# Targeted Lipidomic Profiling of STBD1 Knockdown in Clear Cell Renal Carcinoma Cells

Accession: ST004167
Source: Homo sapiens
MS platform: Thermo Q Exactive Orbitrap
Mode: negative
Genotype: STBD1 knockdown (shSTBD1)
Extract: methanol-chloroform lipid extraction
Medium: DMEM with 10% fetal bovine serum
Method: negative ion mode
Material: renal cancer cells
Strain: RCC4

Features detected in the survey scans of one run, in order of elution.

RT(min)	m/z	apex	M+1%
0.42	453.8522	1.2e5	-
0.42	218.8247	5.5e4	-
0.42	365.7642	5.0e4	-
0.42	349.8045	3.5e4	-
0.42	316.7791	3.3e4	-
0.42	363.7670	3.3e4	-
0.42	200.8445	2.9e4	-
0.42	229.7924	2.8e4	-
0.42	324.8939	2.8e4	-
0.42	349.9038	2.7e4	-
0.42	311.2018	2.5e4	-
0.42	229.9008	2.5e4	-
0.42	327.8509	2.5e4	-
0.42	261.8511	2.2e4	-
0.42	295.7364	2.2e4	-
0.42	220.8219	2.2e4	-
0.42	201.1493	2.1e4	-
0.42	237.8241	2.1e4	-
0.44	287.9036	1.6e5	22
0.44	243.9135	1.0e5	-
0.44	243.9060	7.2e4	-
0.44	399.8862	4.8e4	-
0.44	477.9325	3.9e4	45
0.44	229.8537	3.7e4	-
0.44	243.7904	3.4e4	-
0.44	375.8284	2.7e4	-
0.44	213.9184	2.2e4	-
0.44	421.7397	2.1e4	-
0.44	278.8750	1.8e4	-
0.47	303.8986	1.8e5	18
0.47	228.8534	1.3e5	-
0.47	219.8324	9.5e4	-
0.47	284.7817	7.3e4	-
0.47	591.9099	4.7e4	-
0.47	419.7427	4.5e4	-
0.47	455.8495	3.5e4	-
0.47	221.8298	3.4e4	-
0.47	463.8807	3.0e4	-
0.47	294.8700	2.6e4	-
0.47	403.8806	2.5e4	-
0.47	295.2280	2.3e4	-
0.47	488.8709	2.1e4	-
0.47	255.1966	1.8e4	-
0.47	357.8333	1.8e4	-
0.47	230.8618	1.7e4	-
0.47	297.2074	1.5e4	-
0.50	283.7814	1.7e5	-
0.50	301.7845	1.7e5	-
0.50	467.9042	1.5e5	33
0.50	297.7820	1.4e5	-
0.50	446.8211	1.3e5	-
0.50	325.7239	1.2e5	-
0.50	327.7209	1.0e5	-
0.50	298.7899	9.8e4	-
0.50	447.8173	8.6e4	27
0.50	565.8346	7.8e4	-
0.50	302.7828	6.5e4	-
0.50	274.8958	6.2e4	-
0.50	271.9086	5.3e4	-
0.50	365.7996	4.7e4	-
0.50	487.7728	3.9e4	-
0.50	240.9113	3.6e4	-
0.50	577.8575	3.5e4	-
0.50	403.8237	3.3e4	-
0.50	301.9557	3.1e4	-
0.50	578.8576	2.4e4	-
0.50	470.8419	2.3e4	-
0.50	241.1444	1.9e4	-
0.50	480.8577	1.9e4	-
0.50	343.8517	1.9e4	-
0.50	353.8804	1.9e4	-
0.50	403.7687	1.5e4	-
0.52	358.8262	1.5e5	38
0.52	441.8287	1.1e5	20
0.52	301.7753	9.9e4	-
0.52	216.8458	7.6e4	-
0.52	244.8487	6.2e4	-
0.52	229.8614	6.0e4	-
0.52	248.9676	5.9e4	-
0.52	522.9048	2.3e4	-
0.52	371.8338	2.3e4	-
0.52	238.8914	2.3e4	-
0.52	302.8075	2.3e4	-
0.52	371.8864	1.5e4	-
0.55	415.8815	1.9e5	28
0.55	256.9062	1.8e5	-
0.55	517.8009	1.2e5	55
0.55	260.8991	1.2e5	-
0.55	691.8349	6.5e4	59
0.55	284.7894	5.9e4	-
0.55	393.7949	4.8e4	-
0.55	295.8670	3.7e4	-
0.55	465.9091	3.5e4	-
0.55	342.9388	3.5e4	-
0.55	220.8328	3.4e4	-
0.55	592.9111	2.3e4	-
0.55	275.8961	2.2e4	-
0.55	556.8580	2.1e4	-
0.55	244.9138	2.1e4	-
0.55	240.8900	2.1e4	-
0.55	329.7187	2.1e4	-
0.55	399.7017	2.0e4	-
0.55	408.9281	1.9e4	-
0.55	424.9083	1.7e4	-
0.55	456.8493	1.5e4	-
0.58	293.8697	7.3e4	-
0.58	342.8310	6.7e4	-
0.58	338.9458	5.5e4	-
0.58	489.7703	4.2e4	-
0.58	426.8132	3.9e4	-
0.58	267.7867	3.3e4	-
0.58	315.7714	2.8e4	-
0.58	328.7212	2.6e4	-
0.58	323.7291	2.5e4	-
0.58	255.1602	2.2e4	-
0.58	288.9338	2.1e4	-
0.58	243.1237	2.1e4	-
0.58	328.7794	2.0e4	-
0.58	200.8637	1.9e4	-
0.58	316.8597	1.9e4	-
0.58	283.2645	1.7e4	-
0.60	401.8808	2.0e5	37
0.60	570.8273	5.7e4	43
0.60	313.8366	4.5e4	-
0.60	454.8529	4.0e4	-
0.60	306.9064	3.8e4	-
0.60	215.8169	3.4e4	-
0.60	326.7241	3.1e4	-
0.60	356.9135	3.0e4	-
0.60	310.8418	2.8e4	-
0.60	356.8318	2.7e4	-
0.60	485.8112	2.6e4	-
0.60	566.8352	2.6e4	-
0.60	316.6995	2.5e4	-
0.60	256.8739	2.5e4	-
0.60	227.1649	1.9e4	-
0.60	503.8348	1.5e4	-
0.63	222.8404	1.9e5	-
0.63	385.8860	1.1e5	-
0.63	277.8747	7.9e4	-
0.63	213.8513	3.9e4	-
0.63	442.8812	3.1e4	-
0.63	258.8952	2.8e4	-
0.63	510.8681	2.7e4	-
0.63	281.7871	2.6e4	-
0.63	217.8442	2.6e4	-
0.63	285.7804	2.2e4	-
0.63	257.8565	2.2e4	-
0.63	257.9065	2.1e4	-
0.63	215.1650	2.0e4	-
0.63	229.1807	1.6e4	-
0.66	386.8865	5.2e4	-
0.66	383.8915	2.2e4	-
0.68	298.8934	8.1e4	-
0.71	323.8113	2.0e5	-
0.71	236.8167	1.4e5	-
0.71	232.8253	4.1e4	-
0.74	235.8198	9.2e4	-
0.74	249.9702	5.8e4	-
0.76	244.1300	2.0e5	-
0.76	214.0482	1.6e5	-
0.76	289.1018	1.5e5	-
0.76	258.1458	1.2e5	-
0.76	257.0533	6.9e4	-
0.76	251.1034	6.2e4	-
0.76	374.8940	5.7e4	-
0.76	227.0921	4.6e4	-
0.76	215.0920	4.2e4	-
0.79	203.0200	1.8e5	-
0.79	242.0797	1.7e5	-
0.79	208.1186	1.6e5	-
0.79	341.1088	1.6e5	-
0.79	216.0309	1.4e5	-
0.79	374.2407	9.9e4	-
0.79	279.1272	4.7e4	-
0.81	292.9869	1.6e5	-
0.81	302.1013	1.5e5	-
0.81	360.9746	1.5e5	-
0.81	498.2281	1.2e5	-
0.81	300.0159	9.5e4	-
0.81	304.0029	9.3e4	-
0.81	307.1121	8.7e4	-
0.81	322.0134	7.8e4	-
0.81	334.0002	7.0e4	-
0.81	285.0312	5.0e4	-
0.81	362.9381	4.9e4	-
0.84	604.8722	2.0e5	-
0.84	267.9920	1.8e5	-
0.84	297.1346	1.8e5	-
0.84	242.0468	1.5e5	-
0.84	264.9346	1.4e5	-
0.84	672.8598	1.3e5	-
0.84	306.0767	8.2e4	-
0.84	209.0790	7.7e4	-
0.84	244.9679	7.5e4	-
0.84	338.9458	5.8e4	-
0.84	430.9256	5.7e4	-
0.84	228.1604	5.7e4	-
0.84	310.9242	4.3e4	-
0.84	273.1823	3.8e4	-
